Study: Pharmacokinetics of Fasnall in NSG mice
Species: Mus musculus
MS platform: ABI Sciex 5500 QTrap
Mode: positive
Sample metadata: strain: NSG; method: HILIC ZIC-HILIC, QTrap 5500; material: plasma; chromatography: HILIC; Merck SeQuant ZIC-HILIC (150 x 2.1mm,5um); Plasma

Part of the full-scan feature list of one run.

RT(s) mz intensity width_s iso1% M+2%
452 122.027 2.7e4 61 - -
523 60.080 5.7e2 14 - -
630 60.080 4.0e5 19 - -
